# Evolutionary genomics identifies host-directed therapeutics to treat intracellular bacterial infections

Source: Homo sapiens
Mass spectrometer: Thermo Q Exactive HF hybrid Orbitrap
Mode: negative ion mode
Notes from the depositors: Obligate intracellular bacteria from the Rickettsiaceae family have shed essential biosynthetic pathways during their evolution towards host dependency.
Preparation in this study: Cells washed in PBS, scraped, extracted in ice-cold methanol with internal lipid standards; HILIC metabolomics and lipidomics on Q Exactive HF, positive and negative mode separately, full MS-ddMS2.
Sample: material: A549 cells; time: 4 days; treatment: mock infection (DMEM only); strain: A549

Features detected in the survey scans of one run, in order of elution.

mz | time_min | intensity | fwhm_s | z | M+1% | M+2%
900.7168 | 8.50 | 1.3e6 | 5 | 1 | 53 | -
852.6508 | 8.50 | 1.1e6 | 6 | 1 | 57 | -
1417.9161 | 8.50 | 6.7e5 | 8 | 1 | 74 | -
1332.9071 | 8.50 | 2.7e5 | 6 | 1 | 41 | -
676.3931 | 8.50 | 2.1e5 | 15 | - | - | -
982.7198 | 8.50 | 1.9e5 | 4 | - | - | -
626.5489 | 8.51 | 2.8e5 | 14 | 1 | 54 | -
980.7761 | 8.51 | 2.8e5 | 8 | - | - | -
708.5288 | 8.51 | 2.3e5 | 9 | 1 | 62 | -
586.3280 | 8.51 | 2.1e5 | 14 | 1 | 53 | -
822.6152 | 8.52 | 9.0e5 | 12 | 1 | 63 | -
780.5679 | 8.52 | 8.0e5 | 12 | 1 | 65 | 26
472.2404 | 8.52 | 2.7e5 | 9 | 1 | 31 | -
561.3042 | 8.52 | 2.4e5 | 11 | - | - | -
394.2631 | 8.53 | 7.9e5 | 13 | 1 | 23 | -
1357.9184 | 8.54 | 1.2e6 | 7 | 1 | 73 | 36
1379.8995 | 8.54 | 2.6e5 | 6 | 1 | 87 | -
369.2409 | 8.55 | 1.9e5 | 16 | - | - | -
712.5758 | 8.56 | 2.5e5 | 6 | 1 | 53 | -
802.6358 | 8.56 | 2.3e5 | 4 | 1 | 49 | -
367.2441 | 8.56 | 5.1e5 | 15 | - | - | -
1013.7807 | 8.56 | 4.6e5 | 6 | 1 | 64 | -
937.6708 | 8.56 | 2.5e5 | 6 | - | - | -
633.3440 | 8.56 | 2.3e5 | 15 | - | - | -
699.6274 | 8.57 | 9.8e5 | 5 | 1 | 39 | 12
738.5915 | 8.57 | 4.4e5 | 5 | 1 | 50 | 20
711.5731 | 8.58 | 2.4e5 | 5 | - | - | -
922.6537 | 8.58 | 2.2e5 | 6 | - | - | -
735.6171 | 8.59 | 6.9e5 | 8 | 1 | 50 | -
936.6674 | 8.59 | 4.9e5 | 5 | - | - | -
721.6014 | 8.59 | 4.8e5 | 7 | 1 | 57 | -
1445.9478 | 8.59 | 4.5e5 | 10 | 1 | 84 | -
718.6010 | 8.59 | 3.6e5 | 7 | - | - | -
682.6370 | 8.59 | 2.7e5 | 5 | 1 | 44 | -
668.6134 | 8.59 | 9.0e5 | 4 | - | - | -
675.3909 | 8.59 | 3.7e5 | 18 | - | - | -
792.6196 | 8.59 | 3.2e5 | 4 | 1 | 49 | 22
1443.9279 | 8.59 | 2.6e5 | 8 | - | - | -
716.6685 | 8.59 | 2.6e5 | 4 | - | - | -
672.6085 | 8.59 | 1.9e5 | 6 | 1 | 53 | -
1039.7964 | 8.60 | 1.0e6 | 7 | 1 | 70 | 29
834.6302 | 8.60 | 8.1e5 | 5 | 1 | 64 | 20
694.6651 | 8.60 | 5.6e5 | 3 | - | - | -
896.6376 | 8.60 | 3.9e5 | 5 | 1 | 57 | -
913.6276 | 8.60 | 3.7e5 | 5 | 1 | 51 | -
669.6167 | 8.61 | 1.6e6 | 4 | 1 | 44 | 14
717.6523 | 8.61 | 1.5e6 | 5 | 1 | 52 | 13
910.6538 | 8.61 | 1.1e6 | 5 | 1 | 50 | -
1383.9346 | 8.61 | 9.7e5 | 7 | 1 | 93 | 45
758.6794 | 8.61 | 6.2e5 | 4 | 1 | 60 | -
642.5977 | 8.61 | 3.1e5 | 4 | 1 | 41 | -
750.6622 | 8.61 | 2.9e5 | 4 | - | - | -
962.7606 | 8.61 | 2.4e5 | 6 | 1 | 79 | -
891.6447 | 8.61 | 2.4e5 | 5 | 1 | 59 | -
1405.9162 | 8.61 | 2.1e5 | 4 | - | - | -
763.6608 | 8.61 | 2.0e5 | 3 | - | - | -
876.6934 | 8.62 | 2.5e5 | 4 | - | - | -
992.6572 | 8.62 | 2.2e5 | 6 | 1 | 65 | -
814.6631 | 8.62 | 1.9e5 | 6 | - | - | -
652.6261 | 8.63 | 1.5e6 | 6 | 1 | 51 | 14
808.4259 | 8.63 | 1.1e6 | 5 | - | - | -
798.3967 | 8.63 | 4.2e5 | 6 | 1 | 46 | -
903.7584 | 8.63 | 1.9e5 | 4 | - | - | -
901.7106 | 8.64 | 1.3e6 | 5 | 1 | 54 | 15
874.6928 | 8.64 | 5.4e5 | 5 | 1 | 73 | -
301.7873 | 8.64 | 4.7e5 | 3 | - | - | -
980.7383 | 8.64 | 4.3e5 | 4 | - | - | -
1478.2871 | 8.64 | 4.1e5 | 4 | 1 | 89 | 61
747.6151 | 8.64 | 4.0e5 | 6 | 1 | 41 | -
761.6306 | 8.64 | 4.0e5 | 6 | - | - | -
922.4031 | 8.64 | 3.9e5 | 5 | 1 | 71 | -
1504.3023 | 8.64 | 2.6e5 | 3 | 1 | 94 | -
942.8162 | 8.64 | 2.5e5 | 2 | 1 | 48 | -
808.6145 | 8.65 | 1.6e6 | 5 | 1 | 70 | 24
884.7217 | 8.65 | 1.2e6 | 5 | 1 | 67 | 22
762.6253 | 8.65 | 1.0e6 | 4 | 1 | 51 | -
1319.9030 | 8.65 | 8.2e5 | 7 | 1 | 79 | 44
674.6457 | 8.65 | 7.9e5 | 5 | - | - | -
1065.8118 | 8.65 | 4.4e5 | 9 | - | - | -
838.7124 | 8.65 | 3.3e5 | 4 | - | - | -
966.7242 | 8.65 | 2.7e5 | 4 | 1 | 57 | -
881.7233 | 8.65 | 2.3e5 | 6 | - | - | -
705.5646 | 8.65 | 2.1e5 | 24 | - | - | -
741.6381 | 8.65 | 1.4e6 | 4 | 1 | 43 | 19
900.7060 | 8.65 | 3.9e5 | 7 | - | - | -
439.3068 | 8.65 | 3.4e5 | 82 | - | - | -
749.6432 | 8.65 | 2.7e5 | 4 | - | - | -
822.4413 | 8.66 | 1.6e6 | 5 | 1 | 46 | 12
878.6659 | 8.66 | 1.4e6 | 6 | 1 | 58 | 26
790.6551 | 8.66 | 7.2e5 | 5 | 1 | 47 | -
914.7248 | 8.66 | 6.7e5 | 6 | 1 | 84 | -
301.7944 | 8.66 | 6.7e5 | 4 | - | - | -
776.6395 | 8.66 | 5.2e5 | 4 | 1 | 52 | -
1334.2450 | 8.66 | 3.5e5 | 4 | 1 | 84 | 75
805.4261 | 8.66 | 3.3e5 | 5 | 1 | 58 | -
981.7429 | 8.66 | 2.9e5 | 4 | - | - | -
715.6220 | 8.66 | 2.6e5 | 2 | - | - | -
744.6179 | 8.66 | 2.5e5 | 11 | - | - | -
716.6167 | 8.66 | 2.0e5 | 5 | - | - | -
702.6617 | 8.66 | 1.9e5 | 6 | - | - | -
